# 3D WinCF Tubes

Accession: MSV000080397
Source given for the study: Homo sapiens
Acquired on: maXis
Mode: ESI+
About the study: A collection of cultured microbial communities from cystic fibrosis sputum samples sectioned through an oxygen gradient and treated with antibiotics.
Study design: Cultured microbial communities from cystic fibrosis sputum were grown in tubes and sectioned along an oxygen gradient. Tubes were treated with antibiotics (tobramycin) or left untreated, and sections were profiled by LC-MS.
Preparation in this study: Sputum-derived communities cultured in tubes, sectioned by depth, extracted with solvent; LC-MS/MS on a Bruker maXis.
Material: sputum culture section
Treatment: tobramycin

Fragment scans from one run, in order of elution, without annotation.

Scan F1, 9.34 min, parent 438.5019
strong, over 15%: [438.4995]
weak, up to 15%: [91.9101 97.0769 119.0790 121.0569 144.9635 200.0410 204.1386 249.1220 287.2383 295.1556 324.0536 326.3047 337.1262 337.1737 370.4431 383.3090 399.1380 399.2135 436.2294]

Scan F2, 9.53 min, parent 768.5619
strong, over 15%: [164.0085 184.0720 627.5358 760.5938]
weak, up to 15%: [86.0957 103.1188 121.1030 123.1152 146.9787 185.0765 341.3008 342.3098 343.2572 524.4897 563.5497 575.5038 628.5353 629.5497 630.5461 707.5014 709.5224 724.5046]

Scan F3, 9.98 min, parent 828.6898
strong, over 15%: [184.0719 264.2645 630.6180 648.6269]
weak, up to 15%: [143.0004 166.0938 182.1991 185.0727 191.2110 263.2348 265.2737 283.2698 573.4656 618.6213 630.7593 631.6177 649.6354 650.6205 689.6307 767.5484 810.6849 826.4929]

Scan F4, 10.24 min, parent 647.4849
strong, over 15%: [123.1142 150.1333 158.9624 175.1367 264.2659 265.2714 282.2805 507.4425 508.4395 630.6098 647.4874]
weak, up to 15%: [121.1007 155.1137 163.0969 194.0141 266.2575 268.2611 275.2443 283.2816 391.2229 612.6274 644.6223]

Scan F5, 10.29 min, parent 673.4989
strong, over 15%: [335.2182 671.4842 673.5021]
weak, up to 15%: [87.0775 131.9547 157.1288 164.0174 177.0098 184.0744 227.1255 282.3009 289.1523 311.2435 362.3163 372.8696 380.2102 428.7435 507.4343 530.4247 531.4186 532.4456 670.4819]

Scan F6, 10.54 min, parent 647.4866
strong, over 15%: [264.2666 265.2682 282.2795 508.4486 647.4860]
weak, up to 15%: [126.1067 253.2912 266.2405 266.2924 277.2274 311.0125 318.9540 336.2336 501.9787 507.4414 540.0510 540.2358 589.4727 609.2847 613.5936 623.4288 630.6272]

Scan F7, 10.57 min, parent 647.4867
strong, over 15%: [264.2683 265.2743 282.2782 644.6004 647.4872]
weak, up to 15%: [99.0794 133.0945 151.1487 209.1112 252.2708 259.2772 281.2769 313.3447 333.2032 364.3478 421.2446 493.3490 507.4452 600.7377 604.1630 645.4713 645.6162]

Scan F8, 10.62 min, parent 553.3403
strong, over 15%: [254.2852 264.2840 282.3123 441.2201 497.2763 498.2831 509.5499 550.6335 551.6338]
weak, up to 15%: [255.2874 256.2538 271.3105 282.2801 282.2859 296.3349 313.2767 324.2861 364.1341 442.2250 465.5107 497.3574 514.9671]

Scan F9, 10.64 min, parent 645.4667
strong, over 15%: [264.2636 282.2834 333.2038 389.2248 507.3623 507.4429 645.4672]
weak, up to 15%: [150.0990 155.1011 184.8785 227.1264 233.0187 303.3117 331.9230 334.2086 336.2249 392.2453 436.9891 576.4108 630.6280 642.5685 643.4483]

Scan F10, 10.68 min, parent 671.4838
strong, over 15%: [671.4848]
weak, up to 15%: [90.9842 121.0983 164.0083 179.1395 234.0151 236.2036 270.9797 283.2672 295.2543 312.3131 333.1991 335.2179 339.2877 369.2614 389.2233 392.2414 431.8142 533.4014 533.4561 534.4537 669.4460]

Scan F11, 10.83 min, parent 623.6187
strong, over 15%: [121.0988 170.0291 216.9359 241.0409 252.2659 264.2705 264.3032 265.2727]
weak, up to 15%: [140.1130 251.0561 254.2823 282.2782 291.1911 293.2095 295.8998 299.3009 339.2987 481.4338 559.5099 586.5946 588.4834 603.5764]

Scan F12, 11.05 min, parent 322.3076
strong, over 15%: [110.0573 111.0615 322.3075]
weak, up to 15%: [78.0590 84.0775 97.0509 124.0712 125.0963 138.0884 151.0594 170.9647 172.0816 181.1316 181.1771 205.0700 208.1589 219.1208 250.2168 255.1335 261.1282 279.1313 320.1699]

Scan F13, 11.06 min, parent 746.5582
strong, over 15%: [123.1120 184.0711 185.0739 213.1125 267.2608 432.1220 461.2845 603.5293 604.5369 605.5406 606.5521 607.5452 688.6064]
weak, up to 15%: [120.9643 147.1079 242.2099 281.8907 306.2883 306.9981 308.2888 441.8206 686.5950]

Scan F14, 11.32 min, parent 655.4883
strong, over 15%: [204.9801 264.3163 339.2848 380.9268 655.4869]
weak, up to 15%: [117.0507 133.0940 164.0040 253.1542 253.2776 258.0038 264.2683 282.3103 295.0325 296.2596 299.3041 313.2696 316.0306 317.2038 351.2987 551.0204 653.4785]

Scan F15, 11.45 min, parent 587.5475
strong, over 15%: [587.5530]
weak, up to 15%: [104.9457 162.9957 175.1607 184.8900 191.0163 210.0434 249.2136 268.2942 282.2743 282.8190 287.2390 292.9474 325.1467 325.2112 386.4727 442.1461 497.5211 503.1905 508.6051 584.6072 585.6146]

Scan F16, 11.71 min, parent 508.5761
strong, over 15%: [254.2827 508.5695]
weak, up to 15%: [88.0720 107.0655 122.1020 133.0822 148.0163 148.1711 184.8904 192.0166 196.1875 236.2428 258.2713 268.2861 282.3111 286.3067 287.1733 312.0314 323.8270 350.3705 414.1767 469.3879]

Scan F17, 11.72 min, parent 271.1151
strong, over 15%: [129.0450 146.0806 148.0840 173.0927 217.0898 230.1366 254.2649]
weak, up to 15%: [77.9644 106.0579 128.0600 131.0605 132.0476 132.9813 149.0898 151.1453 153.0576 172.0812 187.0942 214.1299 216.0892 228.1372 231.1375]

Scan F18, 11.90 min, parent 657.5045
strong, over 15%: [657.5079]
weak, up to 15%: [101.0657 113.1331 124.0895 164.0065 180.9613 205.1138 226.9468 255.2364 259.1224 314.2695 319.2252 339.3084 375.2518 403.3465 454.3962 476.2513 522.4778 587.8593 603.5289 616.5855 655.6359]

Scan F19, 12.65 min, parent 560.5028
strong, over 15%: [105.0519 162.0478 557.5865 560.5070]
weak, up to 15%: [79.0501 101.0643 120.0055 124.0814 144.0920 168.0369 174.0423 176.0490 183.1242 185.9733 254.0611 260.8967 288.0726 295.2459 307.3132 310.3018 324.8967 558.5338]

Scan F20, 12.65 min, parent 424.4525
strong, over 15%: [200.1974 256.2610 424.4550]
weak, up to 15%: [87.9705 88.0749 90.9734 102.0892 105.0030 172.1696 174.0999 198.1011 209.1145 227.1344 229.0017 256.0707 256.3160 257.2618 271.2793 337.2229 354.3701 358.1522 404.1998]

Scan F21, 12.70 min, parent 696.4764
strong, over 15%: [560.5016 561.5054]
weak, up to 15%: [88.0467 157.1059 164.0913 216.9182 237.1065 266.2045 309.3037 313.2810 443.2083 454.3467 459.2710 464.2175 524.5399 554.9438 560.5745 560.9761 562.5024 564.7430 577.5156 694.6302]

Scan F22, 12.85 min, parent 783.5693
strong, over 15%: [146.9818 184.0704 724.5489 781.6171]
weak, up to 15%: [86.0922 124.0807 162.0484 164.9910 179.1714 261.9750 377.2728 443.2488 467.2835 577.5134 591.5571 599.4968 605.6027 660.3900 721.4823 723.5740 724.4996 741.4412]

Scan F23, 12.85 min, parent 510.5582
strong, over 15%: [162.0501 254.3197 282.3165 492.5451 508.5782 510.5548]
weak, up to 15%: [58.0064 82.9408 134.9952 176.0731 215.9849 240.2633 254.2437 260.0965 268.3047 270.3228 282.7015 299.2957 347.3644 433.3199 446.8056 479.5373]

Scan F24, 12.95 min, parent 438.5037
strong, over 15%: [438.5063]
weak, up to 15%: [77.0340 103.0283 104.0072 120.0056 155.9648 170.2137 171.9871 174.1262 176.0649 186.2174 190.0236 214.2570 215.2604 219.2027 226.9504 233.9984 245.1296 271.3121 310.8449 321.1312 435.8416]

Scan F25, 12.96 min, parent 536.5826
strong, over 15%: [252.2699 264.2689 265.2738 282.2770]
weak, up to 15%: [90.9715 95.0837 135.1183 173.0001 200.0449 223.0990 253.2726 254.2861 259.2809 265.0973 267.1956 281.2970 283.2848 330.8142 355.1827 482.5350 520.5045 536.5802]

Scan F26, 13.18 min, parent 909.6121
strong, over 15%: [124.0844 247.1666 248.1662]
weak, up to 15%: [206.1384 230.1349 246.1398 247.1171 249.1286 283.0157 286.9896 305.9828 907.5275]

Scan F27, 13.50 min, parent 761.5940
strong, over 15%: [184.0715]
weak, up to 15%: [92.8924 211.9954 220.0032 250.9361 362.8765 405.9828 471.7774 503.5872 520.8085 536.7569 560.8362 584.8091 585.0447 610.7174 636.9413 642.7692 648.7351 655.6444 672.6627 675.3618 724.8384]
